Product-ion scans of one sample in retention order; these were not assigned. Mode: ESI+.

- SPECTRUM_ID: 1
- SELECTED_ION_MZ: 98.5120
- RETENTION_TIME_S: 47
m/z	RA
87.005	100
98.513	80

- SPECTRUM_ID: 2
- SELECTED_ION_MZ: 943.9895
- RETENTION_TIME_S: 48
m/z	RA
365.127	11
405.348	1
427.828	5
497.897	6
522.016	8
562.284	5
562.548	5
563.378	6
565.215	2
605.054	8
660.069	7
723.795	6
732.894	7
767.362	9
792.913	1
795.563	8
796.281	9
811.794	10
812.615	6
815.201	11
819.959	9
831.452	6
852.657	3
866.751	1
878.443	7
898.196	6
902.001	5
905.593	4
906.718	8
926.791	4
943.989	100

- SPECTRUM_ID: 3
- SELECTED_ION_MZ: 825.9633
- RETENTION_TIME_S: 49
m/z	RA
201.925	41
203.938	38
245.881	43
246.924	39
247.877	29
247.899	29
253.936	39
258.959	27
263.902	24
265.902	49
279.096	27
314.930	37
322.824	28
335.137	38
335.902	34
383.942	36
427.911	23
467.923	70
469.923	46
478.950	25
500.812	31
512.706	23
523.953	29
583.929	32
599.955	26
600.939	28
633.077	26
670.132	34
673.920	32
693.962	25
738.199	30
750.718	26
822.014	33
823.013	41
824.045	23
825.971	100

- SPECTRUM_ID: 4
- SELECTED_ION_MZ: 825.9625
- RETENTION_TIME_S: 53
m/z	RA
147.998	8
215.146	11
225.938	14
245.884	9
248.914	16
254.094	14
259.900	13
268.886	14
299.936	8
347.932	12
467.915	14
470.913	8
478.910	20
502.432	8
557.650	14
566.004	11
569.993	10
581.935	24
583.914	15
588.837	9
635.661	11
648.814	10
661.269	8
664.489	14
677.667	11
693.937	24
695.958	14
713.945	13
726.338	10
770.024	9
776.298	8
781.629	9
820.505	16
822.015	10
823.004	9
825.969	100

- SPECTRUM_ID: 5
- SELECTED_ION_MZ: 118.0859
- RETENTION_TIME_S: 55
m/z	RA
99.052	6
118.087	100

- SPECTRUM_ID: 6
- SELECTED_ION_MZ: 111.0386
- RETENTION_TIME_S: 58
m/z	RA
77.997	93
79.017	29
86.896	57
86.961	86
87.120	37
88.023	100
99.013	90
99.072	26
107.079	20

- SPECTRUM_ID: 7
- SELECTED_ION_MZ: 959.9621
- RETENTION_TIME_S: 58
m/z	RA
185.050	41
247.933	33
284.117	16
304.997	52
355.905	23
364.792	26
379.866	28
437.891	24
438.066	17
463.921	27
492.099	23
544.922	29
550.854	20
578.960	22
581.944	28
601.953	28
602.943	18
655.037	23
681.024	21
693.951	33
713.945	36
731.237	17
733.642	25
781.641	33
789.904	21
825.977	31
826.735	22
831.142	25
833.695	29
834.906	29
862.285	26
873.065	23
912.906	26
926.240	20
957.992	63
959.964	100

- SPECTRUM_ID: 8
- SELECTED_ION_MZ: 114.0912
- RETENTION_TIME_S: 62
m/z	RA
86.068	18
114.092	100

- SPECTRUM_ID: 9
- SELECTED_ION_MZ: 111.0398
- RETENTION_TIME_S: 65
m/z	RA
87.002	26
88.021	20
96.011	100
97.024	17
103.865	49
111.041	65

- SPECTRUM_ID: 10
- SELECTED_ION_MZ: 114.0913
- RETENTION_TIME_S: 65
m/z	RA
113.049	30
113.072	20
114.069	22
114.091	100

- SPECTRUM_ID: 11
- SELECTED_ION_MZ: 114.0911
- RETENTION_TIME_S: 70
m/z	RA
76.487	42
114.090	100

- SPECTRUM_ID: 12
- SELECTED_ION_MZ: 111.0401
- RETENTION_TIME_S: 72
m/z	RA
79.020	59
87.002	38
88.022	38
96.011	36
97.028	45
99.014	100
106.034	45
107.928	67
108.017	50

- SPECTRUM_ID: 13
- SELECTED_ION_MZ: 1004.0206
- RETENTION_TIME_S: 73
m/z	RA
115.978	3
249.058	9
383.085	22
407.906	24
418.879	21
458.120	3
527.257	31
612.283	25
619.926	22
625.089	17
634.944	33
639.299	18
741.876	17
748.687	15
790.195	27
790.972	17
833.454	27
861.760	26
869.152	8
881.887	16
895.790	12
910.265	20
943.989	100
944.999	21
945.054	15
946.368	16
948.516	20
949.404	14
974.895	18

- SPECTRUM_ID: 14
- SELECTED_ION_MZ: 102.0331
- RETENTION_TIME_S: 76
m/z	RA
84.961	80
88.024	100
94.073	62

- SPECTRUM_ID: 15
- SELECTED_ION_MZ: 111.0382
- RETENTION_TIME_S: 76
m/z	RA
74.973	22
87.002	58
87.972	51
88.021	77
96.009	14
99.012	81
100.034	88
109.046	100

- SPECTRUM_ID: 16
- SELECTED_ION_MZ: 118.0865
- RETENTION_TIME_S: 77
m/z	RA
117.146	39
117.598	25
118.087	100
118.514	8

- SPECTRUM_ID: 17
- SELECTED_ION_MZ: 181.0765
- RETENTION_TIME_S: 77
m/z	RA
88.954	43
97.969	30
107.950	28
112.958	29
113.962	29
118.949	42
119.069	22
123.043	33
131.975	24
139.965	29
141.956	53
142.187	25
148.109	36
156.136	21
157.034	16
158.983	38
159.973	100
160.965	36
162.015	42
162.205	24
163.037	27
163.060	18
163.100	43
177.977	37

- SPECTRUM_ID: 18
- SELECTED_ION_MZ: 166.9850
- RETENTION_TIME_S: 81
m/z	RA
87.042	71
122.066	16
145.005	57
149.096	48
149.970	56
151.110	51
154.976	47
166.984	100

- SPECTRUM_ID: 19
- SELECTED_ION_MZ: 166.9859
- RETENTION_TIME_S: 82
m/z	RA
87.046	35
131.066	38
137.975	28
138.995	48
139.981	50
144.962	34
166.985	100

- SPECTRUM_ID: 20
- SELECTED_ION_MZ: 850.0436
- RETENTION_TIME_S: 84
m/z	RA
237.972	10
243.948	23
250.907	11
319.938	12
340.912	12
348.968	10
357.945	10
422.949	11
445.952	15
451.963	12
452.948	14
471.949	9
474.925	16
523.953	17
539.183	17
550.701	14
564.950	23
583.970	12
631.632	18
658.899	9
662.011	11
675.993	14
683.875	16
695.968	12
739.382	15
745.227	10
747.964	10
767.312	10
807.938	14
807.996	100
809.006	23
809.168	11
810.022	12
828.531	12
847.950	10
850.055	15

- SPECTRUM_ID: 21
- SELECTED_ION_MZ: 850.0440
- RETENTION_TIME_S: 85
m/z	RA
189.132	27
247.940	31
256.957	22
264.794	29
271.926	26
283.143	22
299.922	26
300.938	31
319.932	27
320.034	30
320.913	33
328.968	21
359.945	36
370.981	51
388.987	20
471.954	24
543.950	28
554.743	22
563.960	36
564.138	35
607.065	26
620.060	22
648.576	41
655.979	27
657.181	29
675.959	24
675.993	20
693.991	21
775.993	26
785.012	24
808.001	100
808.117	23
809.005	60
809.049	25
847.929	24
850.046	66

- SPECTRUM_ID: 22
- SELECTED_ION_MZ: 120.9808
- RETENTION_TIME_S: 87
m/z	RA
84.961	49
88.024	60
91.897	8
97.026	50
102.969	100

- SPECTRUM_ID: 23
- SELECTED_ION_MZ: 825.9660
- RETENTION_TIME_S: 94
m/z	RA
215.899	10
245.931	17
263.907	20
272.943	14
299.919	12
335.920	12
337.891	10
358.889	11
366.827	8
375.925	8
386.947	13
389.936	10
405.961	13
409.904	12
433.116	12
447.911	11
469.909	12
561.926	9
583.922	12
625.164	11
676.100	12
690.812	13
690.912	8
693.943	32
694.934	10
695.937	11
713.956	11
718.068	10
720.392	12
759.168	12
761.152	10
782.619	13
814.827	10
822.011	19
823.013	13
825.963	100

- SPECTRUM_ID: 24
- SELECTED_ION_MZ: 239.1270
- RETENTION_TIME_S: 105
m/z	RA
81.067	44
123.118	36
133.085	35
163.074	100
179.801	43
181.075	33
209.944	17

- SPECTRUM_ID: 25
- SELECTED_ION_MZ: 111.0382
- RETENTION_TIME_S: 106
m/z	RA
88.023	24
96.011	26
97.030	19
99.013	100

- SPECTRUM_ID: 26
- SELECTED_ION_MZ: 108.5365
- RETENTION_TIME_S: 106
m/z	RA
87.002	15
97.513	42
98.510	100

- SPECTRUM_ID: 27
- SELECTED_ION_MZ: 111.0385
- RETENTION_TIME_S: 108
m/z	RA
74.972	69
87.004	91
88.024	100
99.013	92
108.087	65
109.021	88

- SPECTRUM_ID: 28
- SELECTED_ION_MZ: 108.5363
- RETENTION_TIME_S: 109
m/z	RA
86.014	13
87.002	45
89.962	40
96.010	100
98.931	11
106.893	30

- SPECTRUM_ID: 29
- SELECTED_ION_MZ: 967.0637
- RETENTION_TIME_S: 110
m/z	RA
136.076	53
229.912	35
247.930	30
256.091	19
285.113	55
309.282	8
319.046	31
359.025	23
359.956	41
473.951	34
510.876	44
536.002	37
546.106	65
561.986	22
617.849	19
639.973	34
677.961	29
689.590	49
697.989	31
714.126	34
749.781	18
750.865	40
757.087	25
780.052	42
789.994	29
797.078	44
829.166	40
837.038	44
843.238	37
904.952	50
922.009	100
922.100	31
922.958	20
923.004	32
923.053	99
923.103	14

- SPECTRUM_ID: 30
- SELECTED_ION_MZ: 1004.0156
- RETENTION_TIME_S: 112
m/z	RA
232.081	36
254.290	4
259.176	4
383.066	19
406.337	29
467.963	21
469.887	31
491.676	29
509.026	38
558.782	24
578.712	19
608.030	4
618.155	29
656.681	19
677.956	16
806.495	34
819.071	21
844.006	23
859.549	29
873.159	15
889.453	25
896.808	31
901.995	32
913.608	32
919.525	4
943.986	100
944.076	12
944.991	23
967.164	30
983.043	33
1001.943	21

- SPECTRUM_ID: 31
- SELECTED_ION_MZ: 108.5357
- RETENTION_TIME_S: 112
m/z	RA
78.000	63
79.054	100
83.028	10
90.950	100
96.005	100

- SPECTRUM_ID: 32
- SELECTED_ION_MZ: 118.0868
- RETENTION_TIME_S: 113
m/z	RA
99.004	13
118.085	100

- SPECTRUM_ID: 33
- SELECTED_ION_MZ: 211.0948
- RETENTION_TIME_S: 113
m/z	RA
97.988	47
99.046	56
117.088	36
133.083	40
137.092	42
143.996	100
149.062	39
153.051	42
175.077	48
177.090	32
180.068	36
192.976	32
193.083	62
193.147	57
195.119	77
195.147	14
196.131	61
207.248	15

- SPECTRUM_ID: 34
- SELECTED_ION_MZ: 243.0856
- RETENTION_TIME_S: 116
m/z	RA
79.050	45
83.052	12
122.068	25
140.043	45
150.027	32
153.054	33
155.065	94
163.093	35
167.149	44
181.047	100
193.047	45
205.081	44
207.110	52
225.162	46
230.051	43

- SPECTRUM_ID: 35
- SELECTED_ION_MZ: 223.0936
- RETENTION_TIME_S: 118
m/z	RA
97.972	50
119.088	42
121.101	59
149.035	57
159.970	45
164.084	43
176.073	41
187.089	12
188.146	60
190.013	41
205.121	45
223.091	100

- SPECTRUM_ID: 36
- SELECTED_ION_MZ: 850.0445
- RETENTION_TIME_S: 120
m/z	RA
165.941	24
166.025	19
167.939	14
220.007	21
223.105	16
228.918	16
246.929	16
248.911	19
258.022	15
274.825	15
296.054	24
317.928	17
319.939	23
320.941	14
328.964	52
348.966	19
383.101	29
431.116	14
451.958	16
543.967	33
544.968	14
552.951	19
572.469	15
573.953	14
590.120	22
625.064	16
647.139	16
659.088	16
675.993	18
676.971	17
693.979	25
733.367	27
807.534	17
808.000	100
809.011	34
810.050	15

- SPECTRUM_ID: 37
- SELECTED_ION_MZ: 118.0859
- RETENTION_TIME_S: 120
m/z	RA
116.964	14
117.049	3
117.969	17
118.049	13
118.087	100

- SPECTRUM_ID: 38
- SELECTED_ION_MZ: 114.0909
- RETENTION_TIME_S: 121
m/z	RA
85.760	10
114.092	100

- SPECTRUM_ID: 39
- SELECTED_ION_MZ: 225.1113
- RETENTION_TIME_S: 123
m/z	RA
97.977	30
113.062	50
124.866	29
129.084	48
139.038	39
149.020	21
156.999	39
159.967	30
179.980	31
185.099	8
191.102	39
192.041	43
197.045	45
207.105	20
209.132	38
225.110	100

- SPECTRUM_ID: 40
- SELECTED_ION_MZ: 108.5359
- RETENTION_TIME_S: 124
m/z	RA
86.505	19
87.128	19
98.511	100
98.662	12
102.146	9
106.518	25

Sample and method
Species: Homo sapiens
Mass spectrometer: maXis
Time: week 8
Treatment: personal products resumed
Clinical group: healthy
Method: C18 positive ESI, maXis Q-TOF
Material: skin swab, Foot
Dataset: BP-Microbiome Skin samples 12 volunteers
